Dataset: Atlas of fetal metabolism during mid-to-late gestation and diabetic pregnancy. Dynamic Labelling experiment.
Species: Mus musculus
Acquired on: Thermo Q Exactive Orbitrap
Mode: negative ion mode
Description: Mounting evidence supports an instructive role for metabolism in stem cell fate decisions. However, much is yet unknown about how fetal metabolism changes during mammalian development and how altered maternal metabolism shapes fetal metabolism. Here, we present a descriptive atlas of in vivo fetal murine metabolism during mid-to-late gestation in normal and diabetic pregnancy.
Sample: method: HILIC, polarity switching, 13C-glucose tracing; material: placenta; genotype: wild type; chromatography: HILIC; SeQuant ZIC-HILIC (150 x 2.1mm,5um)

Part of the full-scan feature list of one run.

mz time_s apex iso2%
975.680 937 4.0e4 -
836.733 937 4.0e4 -
327.922 937 3.3e4 -
914.021 937 2.9e4 -
711.272 937 1.9e4 -
408.853 940 2.1e5 -
620.781 940 1.4e5 -
640.777 940 1.4e5 -
946.660 940 1.3e5 -
355.872 940 1.3e5 -
673.763 940 1.2e5 -
375.868 940 1.2e5 -
587.796 940 1.1e5 -
693.760 940 1.1e5 -
726.745 940 9.9e4 -
567.799 940 9.3e4 -
293.898 944 1.0e5 -
206.910 944 1.0e5 -
359.869 944 8.8e4 -
253.905 944 7.5e4 -
187.933 944 4.9e4 -
269.879 947 9.4e4 -
344.822 947 9.1e4 -
262.877 947 8.1e4 -
222.923 947 4.6e4 -
158.949 947 3.1e4 -
202.939 947 1.8e4 -
200.941 951 2.2e5 -
140.938 951 8.8e4 -
116.953 951 7.0e4 -
161.956 951 6.5e4 -
878.497 951 5.1e4 -
674.613 951 3.9e4 -
184.928 951 2.7e4 -
194.907 954 1.6e5 -
498.708 954 1.6e5 -
634.621 954 1.5e5 -
552.676 954 1.4e5 -
320.842 954 1.3e5 -
341.819 954 1.1e5 -
596.666 954 1.0e5 -
116.962 954 9.3e4 -
554.674 954 8.7e4 -
238.897 954 6.2e4 -
203.907 954 5.1e4 -
598.664 954 4.7e4 -
376.809 954 4.3e4 -
270.848 954 4.1e4 -
343.817 954 3.8e4 -
460.752 954 3.4e4 -
704.577 954 3.3e4 -
150.958 954 3.2e4 -
914.441 954 2.8e4 -
966.412 954 2.7e4 -
420.798 954 2.7e4 -
322.840 954 2.6e4 -
703.577 954 2.5e4 -
120.998 954 2.0e4 -
207.138 954 1.8e4 -
658.667 954 1.7e4 -
523.720 954 1.7e4 -
235.133 954 1.6e4 -
568.650 957 2.2e5 -
650.595 957 2.1e5 66
119.000 957 2.1e5 -
285.853 957 2.1e5 -
392.783 957 1.7e5 -
98.947 957 1.6e5 -
476.726 957 1.5e5 -
439.739 957 1.5e5 -
218.913 957 1.3e5 -
570.648 957 1.3e5 -
219.881 957 1.3e5 -
296.823 957 1.2e5 -
359.791 957 1.2e5 -
536.728 957 1.2e5 -
574.684 957 1.2e5 -
125.958 957 1.2e5 -
378.768 957 1.1e5 -
438.770 957 1.0e5 -
310.837 957 9.3e4 -
516.680 957 9.3e4 -
401.783 957 9.1e4 -
300.858 957 8.7e4 -
256.869 957 8.7e4 -
174.923 957 8.7e4 -
790.505 957 8.3e4 -
115.974 957 8.0e4 -
495.705 957 7.8e4 -
712.596 957 7.7e4 -
912.442 957 7.7e4 -
458.754 957 7.6e4 -
179.928 957 7.5e4 -
926.418 957 7.4e4 -
928.418 957 6.8e4 -
423.765 957 6.7e4 -
752.550 957 6.7e4 33
674.640 957 6.4e4 -
577.650 957 6.1e4 -
434.734 957 6.1e4 -
441.737 957 5.8e4 -
314.850 957 5.7e4 -
888.463 957 5.6e4 -
576.682 957 5.6e4 -
317.822 957 5.2e4 -
394.781 957 5.1e4 -
616.636 957 4.9e4 -
100.963 957 4.9e4 -
212.879 957 4.9e4 -
150.945 957 4.8e4 -
890.462 957 4.8e4 -
538.726 957 4.7e4 -
195.941 957 4.7e4 -
579.649 957 4.6e4 -
714.594 957 4.4e4 -
141.953 957 4.4e4 -
654.591 957 4.3e4 -
706.561 957 4.1e4 -
712.563 957 4.1e4 -
260.905 957 4.1e4 -
846.472 957 4.0e4 -
539.694 957 4.0e4 -
287.851 957 3.9e4 -
340.812 957 3.7e4 -
844.475 957 3.7e4 -
708.560 957 3.5e4 -
636.683 957 3.5e4 -
676.638 957 3.3e4 -
403.781 957 3.1e4 -
852.507 957 3.1e4 -
232.904 957 3.0e4 -
398.816 957 3.0e4 -
362.794 957 3.0e4 -
396.795 957 2.9e4 -
144.953 957 2.7e4 -
84.008 957 2.6e4 -
478.725 957 2.5e4 -
425.763 957 2.5e4 -
633.617 957 2.2e4 -
563.675 957 2.2e4 -
222.020 957 2.1e4 -
326.814 957 2.1e4 -
464.725 957 2.1e4 -
280.849 957 2.0e4 -
196.905 957 2.0e4 -
699.588 957 1.8e4 -
776.531 957 1.7e4 -
171.076 957 1.1e4 -
788.507 961 8.4e4 -
116.963 961 8.1e4 -
772.533 961 7.7e4 -
910.445 961 7.1e4 -
750.551 961 6.1e4 -
479.731 961 4.8e4 -
692.586 961 4.2e4 -
81.969 961 4.0e4 -
160.941 961 4.0e4 -
690.586 961 4.0e4 -
572.646 961 3.7e4 -
830.499 961 3.2e4 -
159.005 961 3.1e4 -
850.509 961 2.9e4 -
97.964 961 2.7e4 -
160.954 961 2.6e4 -
116.964 961 2.6e4 -
711.563 961 2.6e4 -
643.607 961 2.6e4 -
481.729 961 2.2e4 -
834.535 961 2.1e4 -
138.990 961 2.1e4 -
836.532 961 2.0e4 -
639.650 961 2.0e4 -
134.924 961 2.0e4 -
556.673 961 1.9e4 -
716.592 961 1.8e4 -
116.070 961 1.3e4 -
636.619 965 7.9e4 -
734.578 965 5.2e4 -
774.532 965 5.1e4 -
736.576 965 3.5e4 -
874.487 965 3.2e4 -
696.622 965 3.2e4 -
828.501 965 3.0e4 -
638.619 965 2.4e4 -
194.936 965 1.7e4 -
162.956 968 8.2e4 -
620.646 968 5.9e4 -
756.559 968 5.4e4 -
896.469 968 4.5e4 -
812.522 968 2.5e4 -
546.671 968 2.5e4 -
952.434 968 2.1e4 -
536.702 972 1.2e5 -
618.648 972 1.1e5 -
235.120 972 1.1e5 -
602.674 972 9.0e4 -
400.789 972 8.5e4 -
482.734 972 8.3e4 -
538.701 972 5.6e4 -
407.791 972 5.5e4 -
